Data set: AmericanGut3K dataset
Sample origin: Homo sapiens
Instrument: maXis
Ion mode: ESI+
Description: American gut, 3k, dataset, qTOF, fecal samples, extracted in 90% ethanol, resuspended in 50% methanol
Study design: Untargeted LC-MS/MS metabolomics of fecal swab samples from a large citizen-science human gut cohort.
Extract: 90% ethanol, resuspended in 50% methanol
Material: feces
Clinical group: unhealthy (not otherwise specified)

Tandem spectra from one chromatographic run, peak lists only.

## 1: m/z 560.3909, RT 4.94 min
133.086[48]
171.139[1000]
172.142[112]
541.358[220]
542.362[46]
558.385[415]

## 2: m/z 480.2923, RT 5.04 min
89.059[105]
133.088[101]
171.139[1000]
172.141[89]
177.122[67]
207.133[73]
229.137[60]
254.150[58]
273.177[41]
306.276[48]
361.161[71]
391.279[46]
417.237[53]
457.081[52]

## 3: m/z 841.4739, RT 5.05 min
89.059[36]
104.043[28]
115.960[30]
156.011[36]
168.094[33]
171.140[74]
187.104[27]
199.128[45]
291.108[28]
327.198[26]
343.129[39]
345.167[28]
347.203[33]
397.193[27]
413.211[26]
433.243[31]
479.309[37]
488.301[32]
517.024[37]
533.306[28]
555.262[35]
565.251[32]
660.324[28]
685.369[30]
688.331[28]
689.894[27]
719.336[27]
745.487[49]
763.522[30]
781.336[57]
804.822[30]
837.523[80]
838.555[55]
839.418[27]
839.461[47]
841.477[1000]

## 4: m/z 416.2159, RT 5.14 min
119.086[1000]
120.089[124]
135.080[142]

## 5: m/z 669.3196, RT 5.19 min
131.072[41]
132.074[50]
133.086[66]
139.006[43]
146.088[55]
174.029[55]
180.157[44]
191.178[41]
199.125[58]
210.111[61]
230.148[47]
259.722[52]
265.190[49]
287.198[72]
323.256[76]
339.055[58]
343.135[79]
357.147[1000]
358.153[167]
359.135[41]
391.130[57]
417.161[58]
431.260[44]
489.338[46]
549.284[60]
571.340[47]
607.301[43]
658.365[43]
667.337[93]
667.698[41]

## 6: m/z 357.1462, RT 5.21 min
91.056[41]
109.068[84]
133.029[55]
133.103[70]
157.078[80]
169.027[60]
177.155[63]
186.109[67]
211.107[58]
219.105[65]
240.233[48]
300.110[63]
311.996[60]
314.185[51]
329.846[55]
331.194[53]
332.188[67]
333.319[75]
338.264[48]
338.307[46]
344.825[58]
355.171[70]
355.237[58]
357.147[1000]

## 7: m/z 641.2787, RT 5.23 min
117.068[23]
117.096[18]
129.072[68]
133.098[30]
143.079[38]
145.103[20]
157.096[19]
159.113[20]
171.116[18]
177.112[23]
199.149[103]
200.151[34]
253.212[36]
259.170[53]
279.207[19]
281.156[22]
283.173[19]
295.704[19]
397.721[20]
399.212[25]
404.186[20]
437.250[27]
459.245[21]
461.209[23]
519.251[26]
521.240[57]
522.242[31]
579.275[109]
580.283[53]
581.253[119]
582.262[48]
605.397[23]
639.219[29]
639.296[432]
641.280[1000]

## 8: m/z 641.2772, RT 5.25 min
109.061[49]
117.067[43]
128.064[73]
129.072[75]
129.149[47]
141.126[49]
143.084[89]
155.089[86]
159.115[73]
185.155[82]
186.144[54]
197.130[74]
199.150[260]
200.151[89]
227.207[45]
239.178[49]
257.741[49]
259.172[96]
269.210[73]
279.211[43]
312.091[47]
329.218[45]
332.210[56]
345.143[50]
383.247[50]
400.224[47]
422.921[45]
459.246[95]
462.214[43]
520.253[73]
521.258[84]
523.250[45]
579.287[148]
581.255[310]
639.297[1000]
641.279[799]

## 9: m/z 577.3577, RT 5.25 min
85.104[30]
89.061[24]
116.908[31]
129.090[37]
139.099[26]
151.105[29]
151.149[31]
177.114[39]
178.167[27]
185.014[26]
190.166[27]
206.040[23]
215.126[23]
215.149[24]
217.133[26]
220.276[35]
245.144[23]
255.156[32]
274.170[27]
283.172[61]
317.212[24]
335.168[29]
339.265[30]
389.970[29]
408.780[31]
427.132[24]
439.229[24]
439.270[27]
450.308[24]
482.263[27]
533.234[26]
567.892[25]
573.332[24]
574.378[59]
575.376[110]
577.353[1000]

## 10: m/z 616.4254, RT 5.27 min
185.151[726]
185.950[361]
204.974[471]
212.917[247]
227.931[224]
241.949[251]
243.943[592]
244.927[227]
245.936[455]
246.924[467]
247.931[635]
248.914[212]
265.948[208]
267.940[475]
268.002[255]
269.938[231]
285.961[208]
287.952[502]
289.947[282]
290.928[357]
292.914[208]
316.946[227]
317.213[278]
349.966[251]
351.966[322]
371.967[212]
373.970[274]
393.976[400]
413.974[521]
415.979[318]
457.990[239]
475.997[325]
477.993[424]
540.007[1000]
558.010[443]
616.431[761]

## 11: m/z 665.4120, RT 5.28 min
107.068[44]
122.105[46]
177.154[53]
180.096[43]
186.152[38]
187.146[41]
199.128[46]
217.062[46]
217.813[41]
227.095[38]
248.001[46]
255.098[55]
273.101[49]
300.183[41]
323.259[56]
324.261[47]
335.163[275]
336.165[49]
349.186[43]
357.149[382]
371.202[40]
416.204[73]
450.222[46]
527.296[44]
607.403[43]
615.819[43]
616.749[46]
622.011[44]
657.360[56]
658.550[50]
661.693[47]
662.409[135]
663.315[53]
663.378[52]
663.422[183]
665.407[1000]

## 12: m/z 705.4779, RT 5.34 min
147.117[53]
195.141[47]
201.162[52]
215.181[62]
357.280[1000]
358.284[195]
375.290[107]
703.415[73]

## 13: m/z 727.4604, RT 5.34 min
133.080[55]
285.178[52]
323.258[85]
339.258[49]
357.278[64]
358.278[54]
371.165[45]
411.206[48]
413.208[41]
413.275[118]
415.283[1000]
416.289[300]
433.291[298]
434.299[84]
632.338[59]
667.298[54]
667.333[46]
672.353[44]
693.484[45]
723.414[67]
724.319[83]
724.416[115]
724.486[52]
725.332[141]
725.419[41]

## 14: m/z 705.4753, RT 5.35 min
145.099[61]
169.104[65]
171.137[150]
175.095[53]
175.148[92]
193.127[62]
203.181[65]
215.180[52]
221.154[80]
225.164[106]
227.175[52]
243.217[49]
253.200[54]
263.204[50]
285.187[70]
321.258[56]
337.255[113]
339.261[111]
345.204[91]
355.266[188]
356.268[109]
357.280[1000]
358.282[292]
359.295[74]
371.153[85]
372.168[72]
373.271[331]
375.155[61]
375.283[111]
376.294[107]
393.295[66]
646.334[52]
699.322[50]
702.408[57]
702.455[78]
703.431[78]

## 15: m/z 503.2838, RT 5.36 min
79.057[22]
81.037[16]
84.929[30]
119.088[19]
143.109[21]
145.106[46]
162.131[31]
166.093[21]
189.042[27]
195.000[24]
201.124[21]
202.055[24]
205.130[22]
206.138[19]
218.996[24]
219.085[20]
227.206[21]
233.995[24]
237.087[18]
303.223[20]
307.194[22]
324.268[24]
339.226[24]
361.060[19]
384.691[17]
431.352[23]
435.139[17]
440.148[17]
440.262[17]
449.197[19]
458.161[107]
477.151[20]
481.193[24]
482.219[22]
500.237[41]
503.284[1000]

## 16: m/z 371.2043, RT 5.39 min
99.047[19]
121.103[36]
157.125[14]
160.113[18]
161.136[25]
165.126[18]
171.013[26]
175.112[12]
186.190[18]
191.143[16]
199.134[19]
219.129[11]
243.940[12]
249.183[22]
251.200[14]
258.997[19]
279.189[19]
294.240[14]
328.215[31]
329.199[16]
338.098[15]
346.211[21]
352.037[17]
354.267[14]
369.227[22]
371.205[1000]

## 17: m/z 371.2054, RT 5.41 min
89.051[18]
109.101[15]
121.100[19]
133.103[15]
137.131[16]
145.100[12]
157.102[14]
177.115[16]
179.181[16]
180.093[16]
185.107[14]
203.177[18]
215.184[15]
233.187[12]
242.054[26]
249.183[24]
252.099[27]
255.009[23]
265.217[14]
268.266[14]
277.180[26]
284.761[16]
294.245[12]
310.173[15]
319.173[20]
327.188[22]
330.193[22]
338.283[16]
341.006[14]
345.210[16]
346.212[23]
346.820[16]
347.213[25]
351.294[26]
369.267[17]
371.204[1000]

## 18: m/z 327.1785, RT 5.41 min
79.056[75]
83.087[61]
85.094[66]
91.053[115]
99.080[56]
105.035[52]
134.094[40]
141.000[70]
149.113[54]
151.109[75]
159.006[56]
161.064[37]
171.005[89]
177.021[80]
177.125[63]
185.023[52]
199.056[73]
207.179[122]
213.061[98]
221.136[87]
247.109[63]
258.117[70]
265.817[49]
267.204[75]
281.281[54]
311.211[80]
325.161[70]
327.178[1000]

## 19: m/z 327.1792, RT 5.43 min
91.053[50]
95.084[45]
105.064[54]
109.100[101]
123.077[80]
133.067[76]
136.118[54]
155.051[61]
157.102[80]
159.119[64]
171.011[141]
202.893[42]
245.223[68]
275.191[76]
279.101[80]
280.260[50]
281.275[47]
307.258[38]
317.145[66]
325.192[68]
325.208[76]
327.181[1000]

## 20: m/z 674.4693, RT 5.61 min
89.060[55]
133.087[47]
199.170[1000]
200.173[149]
657.445[92]
658.441[48]
674.469[515]

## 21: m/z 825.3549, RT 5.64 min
79.025[294]
81.074[245]
131.085[196]
133.087[370]
143.122[238]
196.135[252]
199.167[454]
201.113[210]
289.167[196]
324.193[224]
415.075[308]
433.172[231]
515.065[203]
518.945[245]
578.311[196]
582.328[259]
651.363[224]
683.456[231]
685.383[210]
716.758[224]
745.417[238]
747.009[266]
765.340[426]
777.252[203]
800.066[259]
804.325[203]
817.537[210]
821.359[252]
821.465[217]
821.534[377]
821.791[224]
821.988[203]
822.518[280]
823.415[504]
823.548[734]
825.346[1000]

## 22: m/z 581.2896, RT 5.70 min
87.044[134]
89.059[85]
111.081[134]
117.067[138]
124.088[151]
131.087[184]
133.089[269]
165.073[108]
177.115[154]
197.136[92]
201.166[161]
218.201[111]
243.134[95]
281.245[141]
301.845[102]
339.217[108]
342.217[121]
343.241[138]
366.195[108]
400.231[92]
401.236[105]
461.238[154]
461.271[108]
462.254[141]
463.227[190]
464.919[144]
495.257[95]
501.270[141]
521.274[180]
523.302[118]
534.345[174]
534.844[177]
563.239[89]
565.416[115]
579.329[105]
581.290[1000]

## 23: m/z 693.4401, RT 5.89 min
81.069[24]
145.100[29]
149.138[15]
159.118[22]
173.130[17]
174.144[20]
255.223[15]
287.051[19]
333.219[20]
372.222[15]
375.261[26]
385.183[20]
433.292[22]
455.287[23]
457.259[17]
515.296[32]
518.267[20]
525.276[17]
530.929[20]
555.316[17]
569.887[15]
575.311[16]
577.283[21]
615.330[16]
633.327[21]
635.341[57]
636.341[30]
637.324[28]
638.302[17]
644.413[26]
687.067[16]
689.440[41]
690.389[17]
690.452[156]
691.451[110]
693.439[1000]

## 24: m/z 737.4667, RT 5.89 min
89.059[55]
124.105[29]
137.088[24]
172.118[27]
173.076[28]
175.100[26]
205.190[26]
221.140[34]
232.131[31]
275.045[30]
291.235[24]
321.156[24]
325.116[24]
353.216[34]
364.163[29]
385.211[33]
386.183[33]
459.305[27]
528.863[27]
552.295[27]
557.306[33]
581.310[29]
582.412[30]
615.697[27]
637.339[27]
648.930[25]
674.333[32]
675.112[27]
692.898[29]
710.447[27]
726.388[33]
733.470[199]
734.476[183]
735.249[32]
735.478[258]
737.470[1000]

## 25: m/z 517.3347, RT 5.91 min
89.060[41]
133.084[39]
135.117[39]
146.093[21]
147.080[19]
147.118[20]
154.990[20]
171.120[27]
174.148[17]
177.129[19]
178.982[22]
201.171[20]
203.174[22]
210.116[17]
215.183[22]
254.983[19]
258.246[41]
261.222[21]
269.185[17]
275.204[33]
289.104[21]
366.887[20]
395.251[20]
429.159[29]
441.288[35]
442.292[22]
454.164[33]
456.290[17]
462.998[29]
472.184[29]
480.289[20]
513.959[19]
514.311[35]
514.345[50]
515.336[57]
517.333[1000]

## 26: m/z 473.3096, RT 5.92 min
107.068[52]
121.061[56]
132.994[38]
156.983[54]
161.879[38]
163.106[33]
171.139[37]
183.177[37]
188.102[59]
207.137[45]
217.197[47]
221.154[45]
225.182[35]
227.055[43]
234.042[30]
239.985[71]
240.142[45]
292.140[50]
293.142[45]
297.256[38]
299.214[40]
327.252[30]
347.731[42]
356.170[35]
357.224[56]
388.173[52]
410.186[31]
423.270[56]
428.173[35]
433.319[43]
449.170[66]
451.152[35]
470.312[31]
470.771[73]
471.291[45]
473.309[1000]

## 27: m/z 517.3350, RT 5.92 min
94.075[38]
95.085[75]
122.106[53]
131.094[68]
137.134[56]
139.158[45]
155.094[42]
163.110[47]
201.165[68]
203.180[93]
207.143[59]
215.181[67]
216.092[38]
218.121[40]
219.210[47]
231.882[44]
235.074[38]
243.215[58]
258.243[44]
263.204[58]
275.201[77]
277.218[41]
321.244[52]
331.183[45]
343.682[49]
370.187[51]
441.285[47]
443.263[68]
447.222[93]
449.168[153]
459.122[40]
466.338[42]
514.343[114]
515.354[40]
515.812[38]
517.337[1000]

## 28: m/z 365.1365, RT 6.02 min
87.039[60]
151.091[71]
161.064[76]
169.022[83]
171.140[83]
199.146[43]
200.178[58]
201.868[55]
203.168[48]
243.104[113]
302.053[43]
307.189[58]
335.094[53]
347.254[65]
363.218[45]
365.132[1000]

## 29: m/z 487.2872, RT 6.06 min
87.046[27]
93.070[45]
105.068[26]
117.066[24]
120.081[26]
129.085[23]
133.086[24]
133.101[21]
143.108[28]
151.097[20]
155.100[21]
158.108[25]
165.091[19]
172.016[18]
177.115[24]
187.145[39]
201.160[22]
221.112[18]
239.111[21]
247.211[20]
284.141[26]
291.227[20]
328.818[21]
339.254[25]
353.225[28]
365.272[24]
392.122[28]
406.366[18]
407.750[28]
439.280[29]
441.280[35]
442.240[37]
466.338[28]
484.033[21]
485.306[44]
487.287[1000]

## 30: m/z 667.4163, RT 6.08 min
85.100[116]
87.045[140]
89.060[433]
107.073[102]
121.068[252]
124.081[258]
131.076[97]
133.086[1000]
144.077[109]
165.092[147]
166.088[143]
175.100[137]
177.112[433]
188.104[206]
210.117[214]
221.138[153]
247.207[132]
254.144[124]
287.145[112]
291.228[234]
297.172[98]
298.170[153]
307.262[120]
309.195[116]
311.208[130]
333.213[117]
335.254[94]
407.210[190]
451.227[144]
617.696[110]
659.745[163]
661.737[148]
664.103[130]
665.420[500]
665.757[596]
667.410[891]

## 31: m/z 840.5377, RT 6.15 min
227.202[28]
228.204[18]
639.358[22]
836.586[21]
837.507[33]
837.595[15]
838.002[24]
838.510[16]
840.538[1000]

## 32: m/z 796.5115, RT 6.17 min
227.201[17]
595.332[20]
792.558[26]
793.477[17]
793.565[14]
793.977[17]
796.512[1000]

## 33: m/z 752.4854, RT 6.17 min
89.060[14]
133.086[16]
227.202[14]
228.206[15]
551.306[30]
749.451[26]
749.952[22]
752.486[1000]

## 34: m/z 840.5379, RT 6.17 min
227.200[31]
228.204[21]
639.354[18]
836.582[25]
837.592[12]
840.538[1000]

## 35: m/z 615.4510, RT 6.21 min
133.086[52]
227.201[1000]
228.205[163]
597.421[179]
598.426[56]
615.451[187]

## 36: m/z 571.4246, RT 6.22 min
133.087[40]
227.201[1000]
228.205[169]
553.395[171]
554.399[54]
571.425[91]

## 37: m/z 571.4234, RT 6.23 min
89.060[42]
133.086[44]
227.201[1000]
228.205[173]
553.396[152]
554.398[56]
571.426[103]

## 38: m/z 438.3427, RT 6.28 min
227.202[1000]
228.205[173]
421.315[126]

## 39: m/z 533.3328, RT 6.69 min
89.059[103]
133.087[71]
177.114[34]
227.201[254]
255.231[771]
256.237[97]
257.241[45]
522.842[58]
530.306[54]
531.383[231]
533.332[1000]

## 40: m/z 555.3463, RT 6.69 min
89.059[60]
133.087[62]
227.201[1000]
228.205[164]
255.230[209]
256.235[89]
509.366[45]
553.334[79]
555.348[633]
